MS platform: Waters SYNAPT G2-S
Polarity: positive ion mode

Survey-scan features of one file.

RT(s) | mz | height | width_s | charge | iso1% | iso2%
395 | 297.748 | 4.7e2 | 15 | - | - | -
395 | 297.736 | 4.6e2 | 8 | - | - | -
395 | 448.094 | 4.4e2 | 5 | - | - | -
397 | 271.066 | 8.8e2 | 12 | - | - | -
397 | 167.070 | 7.5e2 | 5 | - | - | -
398 | 204.032 | 1.1e3 | 16 | - | - | -
398 | 175.107 | 8.5e2 | 9 | - | - | -
398 | 111.055 | 8.0e2 | 9 | - | - | -
398 | 112.076 | 7.0e2 | 8 | - | - | -
398 | 761.220 | 6.9e2 | 55 | - | - | -
398 | 228.069 | 6.3e2 | 11 | - | - | -
399 | 344.207 | 2.3e3 | 7 | 1 | 24 | -
399 | 104.070 | 2.3e3 | 6 | - | - | -
400 | 245.113 | 8.1e2 | 6 | - | - | -
400 | 310.178 | 5.1e2 | 16 | - | - | -
400 | 259.081 | 4.5e2 | 9 | - | - | -
401 | 592.296 | 1.7e3 | 5 | 1 | 38 | -
401 | 448.060 | 1.2e3 | 9 | - | - | -
401 | 335.072 | 1.1e3 | 8 | - | - | -
401 | 376.149 | 5.3e2 | 4 | - | - | -
401 | 271.139 | 4.8e2 | 7 | - | - | -
402 | 346.222 | 2.1e3 | 9 | - | - | -
402 | 273.108 | 1.3e3 | 7 | - | - | -
402 | 410.104 | 1.2e3 | 6 | - | - | -
402 | 432.086 | 1.0e3 | 7 | - | - | -
402 | 316.211 | 8.8e2 | 8 | - | - | -
402 | 310.174 | 6.6e2 | 8 | - | - | -
402 | 332.134 | 6.5e2 | 3 | - | - | -
402 | 123.055 | 4.8e2 | 8 | - | - | -
402 | 191.048 | 4.4e2 | 9 | - | - | -
403 | 156.102 | 2.4e3 | 8 | 1 | 7 | -
403 | 367.149 | 1.7e3 | 10 | 1 | 18 | -
403 | 273.181 | 1.3e3 | 12 | - | - | -
403 | 130.097 | 1.3e3 | 6 | - | - | -
403 | 141.066 | 1.2e3 | 6 | - | - | -
403 | 180.087 | 8.7e2 | 9 | - | - | -
403 | 315.165 | 8.1e2 | 7 | - | - | -
403 | 687.204 | 6.1e2 | 13 | - | - | -
403 | 761.229 | 5.6e2 | 8 | - | - | -
403 | 136.075 | 5.0e2 | 5 | - | - | -
403 | 208.097 | 4.4e2 | 8 | - | - | -
405 | 286.176 | 1.3e3 | 7 | - | - | -
405 | 158.093 | 7.6e2 | 19 | - | - | -
405 | 291.103 | 6.9e2 | 8 | - | - | -
405 | 126.022 | 6.6e2 | 10 | - | - | -
405 | 271.081 | 5.5e2 | 11 | - | - | -
405 | 342.193 | 5.5e2 | 13 | - | - | -
405 | 253.070 | 5.1e2 | 10 | - | - | -
405 | 260.124 | 4.9e2 | 17 | - | - | -
406 | 325.113 | 2.3e3 | 7 | - | - | -
406 | 295.165 | 1.7e3 | 21 | 1 | 21 | -
406 | 212.091 | 1.7e3 | 7 | 1 | 11 | -
406 | 142.086 | 1.5e3 | 12 | - | - | -
406 | 360.149 | 1.1e3 | 8 | - | - | -
406 | 289.091 | 1.1e3 | 11 | - | - | -
406 | 508.273 | 8.1e2 | 6 | - | - | -
406 | 216.123 | 7.6e2 | 8 | - | - | -
406 | 122.060 | 6.7e2 | 8 | - | - | -
406 | 120.080 | 6.7e2 | 8 | - | - | -
406 | 380.155 | 6.6e2 | 12 | - | - | -
406 | 109.028 | 6.3e2 | 10 | - | - | -
406 | 115.087 | 6.0e2 | 16 | - | - | -
406 | 242.112 | 4.6e2 | 18 | - | - | -
406 | 125.090 | 4.5e2 | 9 | - | - | -
407 | 247.165 | 1.9e3 | 12 | - | - | -
407 | 289.176 | 1.8e3 | 6 | - | - | -
407 | 281.113 | 1.5e3 | 12 | 1 | 16 | -
407 | 298.092 | 1.4e3 | 7 | - | - | -
407 | 138.022 | 6.9e2 | 6 | - | - | -
407 | 257.160 | 5.2e2 | 14 | - | - | -
407 | 358.198 | 5.0e2 | 4 | - | - | -
407 | 341.082 | 4.7e2 | 7 | - | - | -
408 | 323.160 | 1.2e3 | 5 | - | - | -
408 | 213.123 | 9.3e2 | 18 | - | - | -
408 | 258.097 | 9.1e2 | 7 | - | - | -
408 | 170.045 | 5.2e2 | 10 | - | - | -
409 | 152.035 | 2.3e3 | 7 | - | - | -
409 | 251.139 | 1.5e3 | 11 | - | - | -
409 | 458.473 | 1.1e3 | 10 | - | - | -
409 | 296.163 | 7.1e2 | 6 | - | - | -
409 | 302.086 | 5.8e2 | 8 | - | - | -
409 | 214.118 | 5.5e2 | 11 | - | - | -
409 | 333.115 | 4.8e2 | 5 | - | - | -
409 | 118.086 | 4.5e2 | 14 | - | - | -
410 | 171.065 | 1.5e3 | 7 | - | - | -
410 | 547.104 | 1.3e3 | 7 | - | - | -
410 | 182.081 | 1.2e3 | 9 | - | - | -
410 | 347.096 | 1.2e3 | 9 | - | - | -
410 | 497.128 | 9.1e2 | 5 | - | - | -
410 | 255.134 | 6.6e2 | 16 | - | - | -
410 | 173.021 | 6.3e2 | 4 | - | - | -
410 | 243.065 | 6.1e2 | 10 | - | - | -
410 | 143.082 | 6.0e2 | 19 | - | - | -
410 | 247.057 | 5.6e2 | 5 | - | - | -
410 | 317.080 | 5.4e2 | 4 | - | - | -
410 | 204.086 | 4.9e2 | 20 | - | - | -
411 | 230.114 | 1.2e3 | 18 | - | - | -
411 | 176.091 | 1.2e3 | 5 | - | - | -
411 | 254.102 | 8.3e2 | 13 | - | - | -
411 | 182.092 | 6.0e2 | 17 | - | - | -
